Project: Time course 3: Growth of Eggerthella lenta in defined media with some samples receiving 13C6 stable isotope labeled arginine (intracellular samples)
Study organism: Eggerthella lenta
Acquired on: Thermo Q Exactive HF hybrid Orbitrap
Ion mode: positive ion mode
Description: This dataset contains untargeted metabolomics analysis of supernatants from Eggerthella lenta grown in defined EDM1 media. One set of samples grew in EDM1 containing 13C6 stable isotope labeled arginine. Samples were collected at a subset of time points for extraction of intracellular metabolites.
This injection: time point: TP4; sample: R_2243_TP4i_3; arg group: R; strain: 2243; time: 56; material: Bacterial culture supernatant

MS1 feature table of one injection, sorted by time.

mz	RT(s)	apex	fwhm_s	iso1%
101.079	666	1.6e5	22	-
159.027	666	5.0e4	4	-
95.049	666	6.0e5	3	-
86.060	666	3.0e5	12	-
74.060	666	2.1e5	3	-
196.118	666	5.3e4	6	-
214.071	667	4.5e5	13	-
70.065	667	2.2e5	6	-
214.046	667	6.5e4	5	-
606.370	667	5.9e4	10	-
214.312	667	5.8e4	8	-
462.147	667	4.9e4	19	-
60.045	670	4.2e5	11	-
216.081	672	1.4e5	6	-
86.060	672	3.3e5	5	7
214.112	674	3.0e5	15	-
95.049	674	6.9e5	4	-
214.151	674	2.6e5	7	-
61.040	674	2.1e5	5	-
90.055	675	6.4e5	5	-
74.060	675	2.9e5	9	-
196.180	675	1.6e5	11	-
215.105	675	1.3e5	15	-
213.208	675	1.1e5	5	-
214.204	675	7.5e4	15	-
130.086	676	2.8e5	74	-
214.050	676	9.6e4	6	-
197.168	676	9.2e4	17	-
214.126	676	7.4e4	11	-
220.170	676	4.2e4	22	-
84.960	676	4.5e5	16	-
97.969	676	3.3e5	39	-
70.065	676	2.5e5	11	-
78.042	676	7.5e4	11	-
128.082	676	5.3e4	28	-
60.045	677	4.6e5	3	-
86.060	677	3.8e5	16	-
214.151	677	2.4e5	5	-
214.137	677	8.0e4	10	-
214.109	678	3.5e5	18	-
214.067	678	3.1e5	9	-
159.027	678	6.3e4	14	-
200.075	678	5.3e4	7	-
196.187	678	5.0e4	12	-
198.177	678	2.5e5	15	-
158.024	678	1.9e5	20	-
119.086	678	7.5e4	16	-
214.041	678	7.3e4	10	-
196.162	680	2.3e5	15	-
214.122	680	1.2e5	8	-
60.045	681	5.3e5	6	-
214.047	681	1.0e5	7	-
214.057	681	9.2e4	7	-
195.122	681	5.6e4	20	-
213.967	681	4.3e4	18	-
216.081	681	1.4e5	12	26
214.130	681	8.7e4	7	-
159.026	681	4.7e4	3	-
214.202	681	4.5e4	5	-
90.055	682	5.6e5	12	-
74.060	682	2.6e5	6	-
196.180	683	1.5e5	4	-
119.086	683	8.3e4	3	-
158.035	683	6.1e4	4	-
215.116	683	4.4e4	6	-
214.112	685	2.7e5	5	-
196.156	685	8.5e4	9	-
215.077	685	5.0e4	7	-
198.177	685	2.4e5	7	-
196.153	685	7.1e4	26	-
231.130	686	8.2e4	16	-
140.996	686	8.1e4	4	-
214.149	687	3.3e5	7	-
78.042	687	7.3e4	11	-
214.206	687	7.2e4	15	-
159.027	687	6.0e4	9	-
214.053	687	8.5e4	9	-
214.211	687	5.7e4	19	-
60.045	688	5.2e5	9	-
214.033	688	4.0e5	8	-
74.060	688	2.8e5	3	-
70.065	688	2.3e5	11	-
158.021	688	7.0e4	21	-
196.184	688	6.6e4	12	-
196.119	688	6.2e4	49	-
199.975	688	5.1e4	6	-
213.967	689	5.5e4	15	-
197.168	689	8.1e4	18	-
213.976	690	6.8e4	30	-
86.060	691	4.1e5	3	7
198.195	691	5.9e4	5	-
196.180	691	1.7e5	21	-
215.105	691	1.4e5	20	-
231.130	691	7.7e4	3	-
158.035	691	6.1e4	3	-
78.042	693	6.3e4	4	-
74.060	694	3.1e5	9	-
105.045	694	2.7e5	63	-
159.027	694	6.7e4	10	-
214.109	695	4.2e5	11	-
214.029	695	2.6e5	11	-
214.067	695	2.3e5	7	-
214.048	695	8.4e4	6	-
214.041	695	6.7e4	17	-
196.187	695	4.7e4	11	-
90.055	696	5.3e5	7	4
61.040	696	2.3e5	7	-
196.154	696	8.2e4	12	-
214.126	697	1.1e5	7	-
214.150	697	2.7e5	4	-
214.119	697	1.2e5	6	-
196.122	697	5.0e4	9	-
230.085	697	4.6e4	7	-
84.081	698	1.7e5	40	-
215.103	698	1.3e5	14	-
90.055	699	6.0e5	5	-
70.065	699	2.4e5	13	-
214.115	699	1.7e5	15	-
132.104	699	6.0e4	14	-
74.079	699	4.8e4	23	-
95.049	700	7.2e5	5	-
60.045	700	4.6e5	9	-
218.153	700	6.3e4	93	-
213.124	700	6.0e4	11	-
86.060	701	5.1e5	11	-
214.071	701	4.0e5	11	-
84.960	701	2.9e5	7	-
214.130	701	9.8e4	9	-
100.077	701	6.0e4	12	-
78.042	701	5.7e4	5	-
562.845	701	4.6e4	3	-
200.164	701	4.4e4	16	-
214.138	702	7.9e4	9	-
214.032	703	3.8e5	9	-
214.144	703	3.4e5	4	-
214.310	703	5.0e4	6	-
97.969	703	3.1e5	11	-
119.086	704	8.1e4	23	-
195.123	704	5.5e4	10	-
198.177	705	2.7e5	24	-
158.021	705	7.0e4	7	-
584.859	705	4.5e4	11	-
214.105	705	5.5e5	62	-
214.112	705	2.8e5	12	-
214.053	706	9.9e4	3	-
214.204	706	7.1e4	8	-
74.060	708	2.7e5	3	-
214.978	708	1.2e5	12	-
197.168	709	8.4e4	8	-
403.233	709	4.2e4	19	-
213.207	710	1.2e5	8	-
200.074	710	5.4e4	23	-
214.212	710	4.7e4	5	-
214.011	710	4.3e4	7	-
61.040	711	2.4e5	5	-
214.060	711	1.4e5	10	-
86.060	712	4.1e5	9	-
196.162	712	2.8e5	7	-
231.111	712	2.2e5	5	-
196.180	712	1.6e5	14	-
197.168	712	1.0e5	11	-
215.035	712	5.3e4	6	-
540.833	712	4.2e4	7	-
216.073	713	6.1e4	5	-
60.045	714	5.4e5	13	-
61.040	714	3.1e5	6	-
214.116	714	1.9e5	7	-
518.318	714	5.6e4	7	-
214.064	716	1.6e5	5	-
214.150	716	3.5e5	7	-
214.035	716	3.1e5	3	-
214.133	716	7.5e4	5	-
92.037	717	4.3e4	12	-
60.045	720	4.7e5	6	-
